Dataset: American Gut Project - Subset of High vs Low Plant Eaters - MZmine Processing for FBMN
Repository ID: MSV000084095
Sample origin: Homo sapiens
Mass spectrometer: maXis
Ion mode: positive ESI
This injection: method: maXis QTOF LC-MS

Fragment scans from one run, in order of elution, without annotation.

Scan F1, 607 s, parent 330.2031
1. 108.0421 (50)
2. 124.0864 (587)
3. 125.0707 (75)
4. 125.0927 (102)
5. 148.0884 (269)
6. 165.1134 (459)
7. 166.1193 (78)
8. 167.0948 (79)
9. 190.0984 (61)
10. 205.1471 (64)
11. 207.1235 (999)
12. 208.1264 (110)
13. 218.8682 (61)
14. 230.1473 (90)
15. 231.1241 (111)
16. 236.8776 (47)
17. 289.1873 (52)

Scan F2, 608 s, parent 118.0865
1. 94.9457 (101)
2. 118.0859 (999)

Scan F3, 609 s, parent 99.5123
1. 88.0036 (243)
2. 96.0069 (114)
3. 97.0099 (999)
4. 97.0360 (80)
5. 98.0086 (108)

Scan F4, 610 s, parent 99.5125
1. 87.0084 (160)
2. 88.0050 (113)
3. 96.0095 (263)
4. 97.0100 (999)
5. 98.0068 (162)

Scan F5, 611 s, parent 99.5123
1. 78.9995 (54)
2. 87.0037 (296)
3. 88.0035 (233)
4. 92.9463 (55)
5. 96.0101 (216)
6. 97.0095 (999)
7. 98.0076 (170)

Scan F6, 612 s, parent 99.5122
1. 87.0036 (251)
2. 88.0041 (316)
3. 96.0084 (141)
4. 97.0097 (999)
5. 98.0110 (42)

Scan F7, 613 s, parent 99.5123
1. 87.0061 (200)
2. 88.0055 (168)
3. 96.0096 (533)
4. 96.1248 (51)
5. 97.0092 (999)

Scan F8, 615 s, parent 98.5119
1. 86.0017 (86)
2. 87.0053 (862)
3. 88.0048 (72)
4. 89.9401 (69)
5. 90.9505 (76)
6. 95.0081 (69)
7. 95.0286 (141)
8. 96.0095 (999)
9. 97.0088 (162)

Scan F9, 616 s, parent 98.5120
1. 85.9981 (94)
2. 87.0034 (999)
3. 90.9475 (92)
4. 95.0118 (86)
5. 96.0095 (555)

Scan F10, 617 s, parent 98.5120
1. 78.9992 (115)
2. 82.9945 (115)
3. 87.0040 (959)
4. 87.0343 (126)
5. 88.0017 (95)
6. 89.0260 (107)
7. 90.9493 (93)
8. 92.0237 (123)
9. 95.0139 (253)
10. 96.0089 (999)
11. 96.0709 (53)
12. 97.0115 (359)

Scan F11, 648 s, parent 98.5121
1. 77.9994 (145)
2. 86.0056 (268)
3. 87.0040 (888)
4. 90.9473 (195)
5. 95.0118 (350)
6. 96.0101 (999)

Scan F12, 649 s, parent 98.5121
1. 77.9955 (71)
2. 86.0078 (234)
3. 87.0041 (738)
4. 88.9517 (47)
5. 90.9445 (56)
6. 95.0139 (63)
7. 96.0085 (999)
8. 97.0083 (75)

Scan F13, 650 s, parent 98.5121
1. 77.9961 (52)
2. 86.0065 (58)
3. 87.0049 (695)
4. 90.9476 (83)
5. 95.0092 (48)
6. 96.0090 (999)
7. 96.1306 (59)

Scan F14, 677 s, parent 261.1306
1. 162.0635 (163)
2. 236.9096 (158)
3. 236.9494 (134)
4. 261.1306 (999)

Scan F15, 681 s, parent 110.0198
1. 87.0015 (326)
2. 90.9442 (129)
3. 95.0129 (163)
4. 96.0102 (999)
5. 98.0148 (270)
6. 99.8639 (150)
7. 99.9477 (146)
8. 105.0115 (154)

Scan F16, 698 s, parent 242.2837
1. 85.1017 (187)
2. 141.1642 (54)
3. 242.2818 (999)

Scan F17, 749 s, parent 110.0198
1. 86.0043 (143)
2. 87.0046 (999)
3. 87.0230 (132)
4. 95.0132 (140)
5. 96.0098 (623)
6. 98.0179 (110)
7. 107.9128 (93)
8. 110.0171 (74)

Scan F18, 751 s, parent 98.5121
1. 87.0051 (999)
2. 90.9484 (107)
3. 96.0082 (816)

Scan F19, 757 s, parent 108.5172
1. 74.9345 (537)
2. 85.0071 (611)
3. 87.0053 (745)
4. 95.0094 (999)
5. 96.0077 (820)
6. 97.0102 (820)
7. 105.0141 (641)

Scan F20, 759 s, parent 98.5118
1. 74.9343 (77)
2. 76.9338 (57)
3. 86.0053 (266)
4. 87.0041 (599)
5. 88.0048 (123)
6. 96.0085 (932)
7. 97.0105 (999)

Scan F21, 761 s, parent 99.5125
1. 74.9329 (56)
2. 86.9016 (75)
3. 87.0040 (972)
4. 88.0059 (250)
5. 90.8905 (75)
6. 90.9468 (121)
7. 92.9505 (94)
8. 93.9564 (60)
9. 96.0093 (521)
10. 97.0092 (999)

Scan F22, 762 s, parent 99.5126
1. 87.0028 (432)
2. 88.0043 (241)
3. 90.9446 (69)
4. 94.8925 (86)
5. 96.0112 (999)
6. 97.0098 (785)
7. 98.0097 (142)

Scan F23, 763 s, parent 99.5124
1. 77.9983 (106)
2. 87.0054 (784)
3. 88.0029 (63)
4. 89.0014 (69)
5. 90.9488 (44)
6. 92.9466 (84)
7. 96.0087 (376)
8. 97.0090 (999)
9. 98.0060 (49)

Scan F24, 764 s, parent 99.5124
1. 77.9984 (52)
2. 87.0051 (457)
3. 88.0033 (169)
4. 92.9507 (60)
5. 93.0003 (45)
6. 96.0106 (594)
7. 97.0099 (999)
8. 98.0064 (100)
